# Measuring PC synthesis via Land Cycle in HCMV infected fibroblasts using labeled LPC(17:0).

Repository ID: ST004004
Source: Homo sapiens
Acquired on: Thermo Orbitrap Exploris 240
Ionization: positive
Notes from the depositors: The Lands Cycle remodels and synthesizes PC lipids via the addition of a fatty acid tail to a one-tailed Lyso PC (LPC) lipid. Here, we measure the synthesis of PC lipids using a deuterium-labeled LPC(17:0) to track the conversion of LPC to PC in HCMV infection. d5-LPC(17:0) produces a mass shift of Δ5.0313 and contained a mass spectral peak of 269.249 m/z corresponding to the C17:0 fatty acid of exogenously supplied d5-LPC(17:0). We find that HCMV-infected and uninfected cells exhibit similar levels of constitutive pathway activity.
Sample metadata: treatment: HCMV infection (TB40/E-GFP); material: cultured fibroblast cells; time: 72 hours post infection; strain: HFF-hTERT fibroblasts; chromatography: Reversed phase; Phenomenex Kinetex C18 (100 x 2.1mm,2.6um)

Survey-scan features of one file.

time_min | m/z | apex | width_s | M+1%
8.24 | 911.8006 | 5.6e5 | 4 | 50
8.24 | 876.6689 | 2.7e5 | 4 | 52
8.24 | 848.6364 | 2.7e5 | 3 | -
8.24 | 853.6458 | 2.2e5 | 21 | -
8.24 | 1138.8181 | 2.0e5 | 3 | 96
8.24 | 492.5139 | 1.3e5 | 3 | -
8.24 | 890.6834 | 1.2e5 | 6 | -
8.24 | 834.2376 | 1.0e5 | 6 | -
8.24 | 846.6206 | 9.9e4 | 20 | -
8.24 | 762.5425 | 9.4e4 | 6 | -
8.24 | 460.3057 | 7.5e4 | 7 | -
8.26 | 1296.3638 | 2.0e5 | 3 | 63
8.26 | 900.5864 | 1.6e5 | 5 | -
8.26 | 1294.3643 | 1.2e5 | 3 | 102
8.26 | 339.3450 | 1.2e5 | 71 | -
8.26 | 750.5425 | 1.2e5 | 16 | -
8.26 | 546.3594 | 8.4e4 | 7 | -
8.26 | 551.6318 | 8.1e4 | 7 | -
8.27 | 825.6832 | 6.8e5 | 12 | -
8.27 | 864.6462 | 1.7e5 | 15 | -
8.27 | 822.6362 | 1.5e5 | 28 | -
8.27 | 790.6543 | 1.2e5 | 10 | -
8.28 | 775.6681 | 6.3e5 | 9 | 51
8.28 | 603.5717 | 3.8e5 | 5 | 38
8.28 | 604.5637 | 3.4e5 | 4 | -
8.28 | 608.5271 | 3.2e5 | 6 | 56
8.28 | 687.6650 | 3.0e5 | 4 | 39
8.28 | 568.5345 | 2.5e5 | 4 | -
8.28 | 852.6458 | 2.3e5 | 16 | -
8.28 | 564.5709 | 2.0e5 | 3 | -
8.28 | 762.5893 | 2.0e5 | 20 | -
8.28 | 619.4696 | 1.8e5 | 4 | -
8.28 | 325.2735 | 1.7e5 | 15 | -
8.28 | 640.5873 | 1.2e5 | 4 | -
8.28 | 797.6494 | 9.0e4 | 6 | -
8.28 | 804.5742 | 7.8e4 | 6 | -
8.30 | 790.5714 | 4.4e5 | 6 | 44
8.30 | 683.7018 | 1.6e5 | 3 | -
8.30 | 668.6184 | 1.4e5 | 6 | -
8.30 | 812.5543 | 1.2e5 | 6 | -
8.30 | 660.5557 | 1.1e5 | 4 | -
8.30 | 847.6643 | 1.1e5 | 12 | -
8.30 | 647.5030 | 8.7e4 | 6 | -
8.30 | 626.5868 | 8.2e4 | 4 | -
8.31 | 996.7308 | 6.7e5 | 4 | 61
8.31 | 826.6866 | 4.6e5 | 11 | -
8.31 | 1150.8175 | 3.9e5 | 3 | 80
8.31 | 1172.7995 | 2.8e5 | 4 | 58
8.31 | 876.5865 | 2.5e5 | 6 | 63
8.31 | 877.6363 | 1.4e5 | 10 | -
8.31 | 612.5924 | 9.0e4 | 5 | -
8.31 | 739.5459 | 7.6e4 | 7 | -
8.32 | 824.6136 | 4.7e5 | 15 | -
8.32 | 767.6203 | 2.8e5 | 27 | -
8.32 | 824.6697 | 1.2e5 | 6 | -
8.32 | 798.5247 | 1.0e5 | 30 | -
8.32 | 448.2692 | 8.3e4 | 10 | -
8.32 | 420.2189 | 7.9e4 | 5 | -
8.32 | 382.1707 | 7.6e4 | 6 | -
8.32 | 719.5774 | 6.4e4 | 3 | -
8.34 | 786.6808 | 6.9e5 | 4 | -
8.34 | 636.5558 | 3.5e5 | 7 | 45
8.34 | 792.5877 | 2.4e5 | 7 | -
8.34 | 536.4002 | 1.1e5 | 9 | -
8.35 | 1215.9917 | 6.1e5 | 4 | 77
8.35 | 641.5458 | 5.5e5 | 5 | -
8.35 | 601.5189 | 3.0e5 | 4 | 48
8.35 | 687.4778 | 2.4e5 | 4 | -
8.35 | 720.6497 | 2.0e5 | 7 | 50
8.35 | 857.6777 | 2.0e5 | 12 | -
8.35 | 702.5426 | 1.3e5 | 19 | -
8.35 | 210.1206 | 1.1e5 | 7 | -
8.35 | 670.5610 | 1.0e5 | 4 | -
8.35 | 610.4098 | 8.6e4 | 7 | -
8.35 | 906.2579 | 6.9e4 | 10 | -
8.36 | 696.6131 | 6.6e5 | 4 | 44
8.36 | 636.5921 | 5.9e5 | 5 | 47
8.36 | 903.6521 | 5.3e5 | 12 | 52
8.36 | 597.5087 | 4.1e5 | 5 | 30
8.36 | 594.5818 | 3.6e5 | 3 | 43
8.36 | 920.6423 | 2.7e5 | 10 | -
8.36 | 641.5112 | 2.7e5 | 6 | 55
8.36 | 799.6407 | 2.6e5 | 17 | -
8.36 | 616.5633 | 2.4e5 | 3 | -
8.36 | 858.6805 | 1.9e5 | 10 | -
8.36 | 897.6342 | 1.9e5 | 12 | -
8.36 | 693.5632 | 1.5e5 | 4 | -
8.36 | 737.7127 | 1.3e5 | 3 | -
8.36 | 836.1666 | 1.1e5 | 6 | -
8.36 | 965.6223 | 1.0e5 | 11 | -
8.36 | 865.6492 | 9.6e4 | 11 | -
8.36 | 677.4490 | 9.6e4 | 4 | -
8.36 | 377.1958 | 9.5e4 | 42 | -
8.36 | 221.1171 | 8.0e4 | 9 | -
8.38 | 840.6464 | 6.5e5 | 16 | -
8.38 | 839.6787 | 1.8e5 | 7 | 45
8.38 | 810.6362 | 1.8e5 | 20 | 68
8.38 | 851.6371 | 1.0e5 | 21 | -
8.38 | 864.5865 | 9.9e4 | 6 | -
8.38 | 892.5995 | 9.0e4 | 8 | -
8.39 | 812.6964 | 7.2e5 | 4 | -
8.39 | 629.5111 | 5.4e5 | 6 | 66
8.39 | 663.4955 | 4.0e5 | 4 | 42
8.39 | 724.6444 | 3.1e5 | 4 | 44
8.39 | 845.6788 | 2.9e5 | 15 | -
8.39 | 629.5873 | 2.0e5 | 8 | -
8.39 | 518.5294 | 1.9e5 | 4 | -
8.39 | 767.5752 | 1.4e5 | 8 | -
8.39 | 810.6708 | 1.3e5 | 10 | -
8.39 | 506.4932 | 1.3e5 | 3 | -
8.39 | 846.6586 | 1.3e5 | 4 | -
8.39 | 637.6602 | 1.2e5 | 3 | -
8.39 | 894.6268 | 1.1e5 | 11 | -
8.39 | 694.6340 | 1.0e5 | 13 | -
8.40 | 899.8010 | 5.1e5 | 3 | 52
8.40 | 708.6493 | 4.4e5 | 6 | 48
8.40 | 589.5190 | 3.7e5 | 7 | 45
8.40 | 618.6180 | 2.9e5 | 4 | 44
8.40 | 836.6369 | 2.5e5 | 3 | -
8.40 | 864.6690 | 2.5e5 | 3 | -
8.40 | 596.5270 | 2.1e5 | 2 | -
8.40 | 669.5768 | 2.0e5 | 5 | -
8.40 | 840.5867 | 1.9e5 | 6 | -
8.40 | 822.5979 | 1.9e5 | 8 | 49
8.40 | 971.6398 | 1.5e5 | 11 | -
8.40 | 556.5345 | 1.1e5 | 3 | -
8.40 | 800.6419 | 7.3e4 | 7 | -
8.42 | 748.6213 | 7.3e5 | 16 | 49
8.42 | 841.6494 | 4.2e5 | 19 | -
8.42 | 313.2736 | 3.7e5 | 5 | -
8.42 | 628.5872 | 1.3e5 | 4 | -
8.42 | 825.6556 | 1.2e5 | 21 | -
8.42 | 921.6457 | 1.0e5 | 11 | -
8.43 | 620.5973 | 5.1e5 | 6 | 45
8.43 | 893.6234 | 1.8e5 | 13 | -
8.43 | 607.4698 | 1.6e5 | 4 | -
8.43 | 656.6184 | 1.5e5 | 5 | -
8.43 | 653.5872 | 1.2e5 | 4 | -
8.43 | 558.4209 | 7.1e4 | 9 | -
8.44 | 648.5558 | 4.2e5 | 4 | 44
8.44 | 806.6856 | 3.6e5 | 4 | 73
8.44 | 786.6368 | 3.1e5 | 16 | 55
8.44 | 653.5115 | 2.9e5 | 3 | -
8.44 | 925.8163 | 1.9e5 | 3 | -
8.44 | 732.6494 | 1.7e5 | 5 | -
8.44 | 634.5423 | 1.4e5 | 7 | -
8.44 | 713.6809 | 1.0e5 | 6 | -
8.46 | 833.6787 | 7.7e5 | 11 | -
8.46 | 551.5510 | 4.6e5 | 3 | -
8.46 | 652.6715 | 1.6e5 | 3 | -
8.46 | 637.5375 | 1.6e5 | 9 | -
8.46 | 601.5229 | 1.2e5 | 11 | -
8.46 | 1152.8341 | 1.1e5 | 3 | -
8.46 | 872.7322 | 1.0e5 | 7 | -
8.46 | 789.6427 | 1.0e5 | 5 | -
8.46 | 766.6548 | 7.7e4 | 14 | -
8.46 | 739.6006 | 6.6e4 | 6 | -
8.46 | 665.5689 | 6.6e4 | 6 | -
8.47 | 684.5895 | 4.8e5 | 5 | 54
8.47 | 721.7175 | 1.1e5 | 6 | -
8.49 | 763.7280 | 6.3e5 | 5 | 60
8.49 | 839.6992 | 4.7e5 | 9 | 50
8.49 | 380.3523 | 3.6e5 | 4 | 19
8.49 | 579.5347 | 2.0e5 | 6 | -
8.49 | 642.5787 | 1.8e5 | 4 | 63
8.49 | 796.6672 | 1.6e5 | 14 | -
8.49 | 756.6342 | 1.5e5 | 6 | 53
8.49 | 619.5274 | 1.0e5 | 5 | -
8.50 | 749.7121 | 2.3e5 | 5 | -
8.50 | 867.6654 | 1.6e5 | 15 | -
8.50 | 648.6287 | 1.4e5 | 4 | -
8.50 | 840.7274 | 9.1e4 | 5 | -
8.50 | 551.6318 | 6.5e4 | 48 | -
8.51 | 332.3206 | 2.7e5 | 4 | -
8.51 | 330.3050 | 2.3e5 | 4 | -
8.51 | 595.5294 | 1.7e5 | 4 | -
8.51 | 795.6638 | 1.6e5 | 14 | -
8.51 | 638.5167 | 1.5e5 | 4 | -
8.51 | 674.5715 | 1.3e5 | 3 | -
8.51 | 804.5875 | 9.7e4 | 7 | 79
8.51 | 661.5943 | 9.6e4 | 5 | -
8.51 | 882.6330 | 6.7e4 | 11 | -
8.53 | 325.2736 | 3.1e5 | 4 | -
8.53 | 682.6339 | 2.9e5 | 4 | 49
8.53 | 633.4852 | 2.9e5 | 4 | 40
8.53 | 740.6562 | 2.8e5 | 3 | 46
8.53 | 532.5089 | 2.5e5 | 3 | -
8.53 | 654.6029 | 2.3e5 | 3 | 44
8.53 | 716.6758 | 2.3e5 | 9 | 44
8.53 | 339.2893 | 2.1e5 | 6 | -
8.53 | 824.6520 | 1.8e5 | 25 | -
8.53 | 661.5180 | 1.7e5 | 3 | -
8.53 | 656.5632 | 1.7e5 | 4 | 40
8.53 | 687.6653 | 1.6e5 | 3 | -
8.53 | 745.6874 | 1.6e5 | 3 | -
8.53 | 754.6716 | 1.5e5 | 3 | -
8.53 | 618.5794 | 1.2e5 | 3 | -
8.53 | 668.6186 | 1.2e5 | 7 | -
8.53 | 890.6021 | 1.1e5 | 8 | -
8.53 | 1164.8331 | 1.1e5 | 3 | -
8.53 | 871.6934 | 8.0e4 | 13 | -
8.53 | 546.3597 | 6.8e4 | 15 | -
8.54 | 866.6620 | 2.5e5 | 15 | -
8.54 | 1370.3821 | 1.4e5 | 3 | -
8.54 | 632.5821 | 1.0e5 | 9 | -
8.54 | 739.5461 | 8.2e4 | 7 | -
8.54 | 762.5426 | 8.0e4 | 7 | -
8.54 | 420.2187 | 7.0e4 | 9 | -
8.54 | 752.5582 | 6.9e4 | 7 | -
8.54 | 640.6237 | 6.2e4 | 3 | -
8.55 | 800.6965 | 6.7e5 | 4 | -
8.55 | 747.7333 | 3.9e5 | 5 | 55
8.55 | 748.5269 | 2.7e5 | 6 | 51
8.55 | 773.7291 | 1.9e5 | 3 | -
8.55 | 742.6916 | 1.5e5 | 11 | -
8.55 | 736.5274 | 1.3e5 | 6 | -
8.55 | 928.6393 | 1.2e5 | 5 | 73
8.55 | 850.6290 | 1.1e5 | 11 | -
8.55 | 916.6393 | 8.1e4 | 3 | -
8.57 | 891.6521 | 1.4e5 | 11 | 56
8.57 | 802.6180 | 1.3e5 | 10 | -
8.57 | 765.6419 | 1.2e5 | 16 | -
8.58 | 630.5794 | 2.0e5 | 3 | -
8.58 | 830.7086 | 8.6e4 | 7 | -
8.58 | 503.3561 | 6.4e4 | 10 | -
8.59 | 823.6654 | 7.6e5 | 11 | 54
8.59 | 724.5270 | 5.2e5 | 5 | 44
8.59 | 590.5870 | 5.1e5 | 4 | 43
8.59 | 826.7122 | 3.7e5 | 4 | -
8.59 | 904.6388 | 2.9e5 | 4 | 57
8.59 | 608.5975 | 2.6e5 | 4 | 41
8.59 | 622.6131 | 2.3e5 | 6 | 49
8.59 | 878.6023 | 7.9e4 | 4 | -
8.61 | 821.6788 | 4.7e5 | 17 | -
8.61 | 850.6839 | 2.3e5 | 11 | -
8.61 | 666.6393 | 1.3e5 | 5 | -
8.61 | 783.6536 | 1.2e5 | 4 | -
8.61 | 856.7033 | 1.0e5 | 3 | -
8.61 | 780.5873 | 1.0e5 | 8 | -
8.62 | 913.8164 | 6.2e5 | 4 | 63
8.62 | 632.6338 | 4.0e5 | 3 | 42
8.62 | 850.6521 | 3.1e5 | 4 | 46
8.62 | 878.6846 | 2.9e5 | 4 | 54
8.62 | 902.6653 | 2.0e5 | 3 | -
8.62 | 860.6743 | 1.9e5 | 3 | 57
8.62 | 899.8014 | 1.3e5 | 3 | -
8.62 | 650.6444 | 1.1e5 | 3 | -
8.62 | 922.6906 | 8.1e4 | 4 | -
8.62 | 648.5581 | 7.8e4 | 7 | -
8.63 | 643.5269 | 6.4e5 | 7 | 38
8.63 | 605.5873 | 4.9e5 | 4 | 37
8.63 | 722.6652 | 4.1e5 | 7 | 54
8.63 | 854.6621 | 2.4e5 | 17 | 66
8.63 | 920.6697 | 8.7e4 | 12 | -
8.63 | 448.2693 | 8.3e4 | 18 | -
8.65 | 610.5426 | 5.8e5 | 4 | 32
8.65 | 327.2892 | 5.5e5 | 5 | 16
8.65 | 313.2736 | 4.8e5 | 4 | -
8.65 | 656.5950 | 4.7e5 | 7 | 38
8.65 | 570.5503 | 3.9e5 | 4 | 41
8.65 | 621.4853 | 3.3e5 | 4 | 41
8.65 | 689.6809 | 3.2e5 | 4 | 46
8.65 | 670.6339 | 2.7e5 | 4 | -
8.65 | 728.6554 | 2.3e5 | 4 | -
8.65 | 642.6027 | 2.3e5 | 4 | 49
8.65 | 735.7333 | 1.8e5 | 7 | 41
8.65 | 644.5625 | 1.7e5 | 4 | -
8.65 | 649.5177 | 1.6e5 | 4 | 59
8.65 | 663.5532 | 1.4e5 | 11 | 53
8.65 | 583.5294 | 1.1e5 | 4 | -
8.65 | 358.3679 | 7.3e4 | 18 | -
8.65 | 569.3665 | 6.9e4 | 15 | -
8.66 | 634.6130 | 7.2e5 | 7 | 42
8.66 | 603.5346 | 4.9e5 | 7 | 42
8.66 | 730.6127 | 4.7e5 | 4 | 50
8.66 | 750.5425 | 3.7e5 | 6 | 53
8.66 | 694.7179 | 3.6e5 | 4 | 56
8.66 | 838.7116 | 3.5e5 | 4 | 54
8.66 | 847.6945 | 1.7e5 | 19 | -
8.66 | 800.6518 | 1.5e5 | 23 | -
8.66 | 732.6479 | 9.3e4 | 6 | -
8.66 | 708.6494 | 8.7e4 | 9 | -
8.66 | 659.5009 | 6.7e4 | 7 | -
8.66 | 288.9218 | 6.2e4 | 13 | -
8.68 | 860.6949 | 4.1e5 | 7 | 56
8.68 | 662.5716 | 3.4e5 | 6 | 51
8.68 | 930.6540 | 1.9e5 | 5 | 56
8.68 | 746.6651 | 1.9e5 | 4 | 56
8.68 | 688.5272 | 1.8e5 | 7 | -
8.68 | 812.6525 | 1.4e5 | 20 | -
8.68 | 839.6328 | 8.3e4 | 13 | -
8.68 | 874.7484 | 6.9e4 | 10 | -
8.69 | 849.6807 | 4.7e5 | 14 | -
8.69 | 651.5532 | 3.3e5 | 10 | -
8.69 | 859.6934 | 3.0e5 | 17 | -
8.69 | 667.5270 | 2.9e5 | 5 | 36
8.69 | 868.6388 | 1.0e5 | 4 | -
8.69 | 645.5448 | 9.4e4 | 3 | -
8.69 | 791.6579 | 7.5e4 | 11 | -
8.70 | 892.7588 | 8.9e4 | 6 | 55
8.72 | 924.7037 | 7.7e4 | 5 | -
8.73 | 548.5038 | 6.8e5 | 4 | 41
8.73 | 842.6623 | 4.8e5 | 16 | 60
8.73 | 632.5967 | 2.5e5 | 4 | 51
8.73 | 589.5166 | 2.0e5 | 9 | -
8.73 | 549.5240 | 1.9e5 | 4 | -
8.73 | 790.6549 | 1.6e5 | 16 | -
8.73 | 592.6026 | 9.4e4 | 3 | -
8.73 | 762.6373 | 8.2e4 | 18 | -
8.73 | 221.1172 | 7.7e4 | 26 | -
8.73 | 689.5306 | 6.5e4 | 5 | -
8.74 | 522.5243 | 3.5e5 | 5 | 30
8.74 | 650.5717 | 3.1e5 | 4 | 47
8.74 | 655.5269 | 2.4e5 | 4 | 39
8.74 | 734.6653 | 1.7e5 | 4 | -
8.74 | 652.5324 | 1.3e5 | 3 | -
8.74 | 675.5333 | 1.1e5 | 3 | -
8.74 | 768.6877 | 9.0e4 | 3 | -
8.76 | 715.6967 | 6.5e5 | 4 | 45
8.76 | 814.7123 | 6.2e5 | 4 | -
8.76 | 596.5660 | 6.0e5 | 5 | 38
8.76 | 610.6131 | 4.7e5 | 4 | 38
8.76 | 339.2892 | 3.9e5 | 4 | -
8.76 | 327.2892 | 3.2e5 | 5 | -
8.76 | 696.6498 | 2.4e5 | 5 | 44
8.76 | 344.3206 | 2.0e5 | 4 | -
8.76 | 647.5012 | 1.9e5 | 5 | 56
8.76 | 332.3206 | 1.8e5 | 4 | -
8.76 | 706.6128 | 1.7e5 | 4 | -
8.76 | 668.6184 | 1.7e5 | 4 | 47
8.76 | 754.6715 | 1.6e5 | 5 | -
8.76 | 609.5447 | 1.3e5 | 4 | -
8.76 | 701.6812 | 8.9e4 | 3 | -
8.76 | 714.5428 | 8.5e4 | 12 | -
8.77 | 836.6940 | 5.8e5 | 5 | 56
8.77 | 762.5425 | 4.3e5 | 5 | 47
8.77 | 730.6915 | 3.3e5 | 10 | 51
8.77 | 942.6549 | 2.7e5 | 5 | 51
8.77 | 646.5988 | 2.5e5 | 7 | 47
8.77 | 642.6179 | 1.8e5 | 5 | -
8.77 | 825.6819 | 1.7e5 | 11 | 46
8.77 | 677.5686 | 1.6e5 | 10 | -
8.77 | 660.6286 | 1.5e5 | 4 | 47
8.77 | 652.5568 | 1.3e5 | 9 | -
8.77 | 682.6086 | 1.3e5 | 5 | -
8.77 | 964.6367 | 7.9e4 | 4 | -
8.79 | 668.6550 | 8.1e4 | 7 | -
8.80 | 724.5271 | 2.0e5 | 5 | -
8.81 | 738.5427 | 7.5e5 | 6 | 46
8.81 | 636.6287 | 5.0e5 | 4 | 50
8.81 | 918.6545 | 4.0e5 | 4 | 58
8.81 | 721.5947 | 3.7e5 | 4 | 50
8.81 | 818.7085 | 2.5e5 | 11 | -
8.81 | 681.6023 | 2.1e5 | 3 | -
8.81 | 716.6396 | 2.1e5 | 4 | -
8.81 | 940.6368 | 1.5e5 | 5 | 66
8.81 | 800.7330 | 1.5e5 | 3 | -
8.81 | 658.6108 | 9.5e4 | 3 | -
8.81 | 958.6864 | 7.4e4 | 4 | -
8.81 | 936.7052 | 7.1e4 | 3 | -
8.81 | 660.5924 | 6.7e4 | 12 | -
8.81 | 973.6559 | 6.2e4 | 10 | -
8.83 | 723.7333 | 5.3e5 | 3 | 46
8.83 | 808.7015 | 3.5e5 | 5 | 64
8.83 | 927.8320 | 2.2e5 | 4 | -
8.83 | 905.6679 | 2.0e5 | 14 | -
8.83 | 749.7293 | 1.7e5 | 4 | -
8.83 | 664.6238 | 1.4e5 | 3 | -
8.83 | 462.2658 | 6.6e4 | 11 | -
8.84 | 724.6444 | 4.0e5 | 6 | 38
8.84 | 868.6780 | 1.6e5 | 18 | -
8.84 | 912.7035 | 1.1e5 | 5 | -
8.84 | 801.6560 | 6.9e4 | 16 | -
8.84 | 678.5718 | 6.7e4 | 6 | -
8.85 | 663.4957 | 6.6e5 | 5 | 37
8.85 | 537.5240 | 4.9e5 | 4 | 40
8.85 | 577.5165 | 4.7e5 | 4 | 33
8.85 | 669.5770 | 3.2e5 | 6 | -
8.85 | 625.5397 | 1.7e5 | 5 | -
8.85 | 934.6857 | 1.6e5 | 4 | -
8.85 | 906.6535 | 1.5e5 | 4 | -
8.85 | 756.7075 | 1.2e5 | 9 | 75
8.85 | 1272.0541 | 1.1e5 | 3 | -
8.85 | 873.7090 | 1.1e5 | 13 | -
8.85 | 922.6581 | 9.3e4 | 16 | -
8.85 | 740.6396 | 8.9e4 | 13 | -
8.85 | 966.6527 | 7.5e4 | 5 | -
8.85 | 888.7040 | 6.8e4 | 11 | -
8.87 | 555.5345 | 3.0e5 | 4 | -
8.87 | 944.6704 | 2.0e5 | 7 | 48
8.87 | 656.6546 | 1.6e5 | 3 | -
8.87 | 715.5090 | 1.4e5 | 4 | -
8.87 | 874.7102 | 1.2e5 | 6 | -
8.87 | 906.6717 | 1.1e5 | 11 | -
8.87 | 895.6393 | 1.1e5 | 8 | -
8.87 | 706.6701 | 7.6e4 | 3 | -
8.87 | 810.6359 | 6.4e4 | 7 | -
8.88 | 674.6243 | 7.4e5 | 4 | 34
8.88 | 775.7444 | 6.7e5 | 4 | 49
8.88 | 702.5426 | 6.4e5 | 5 | 33
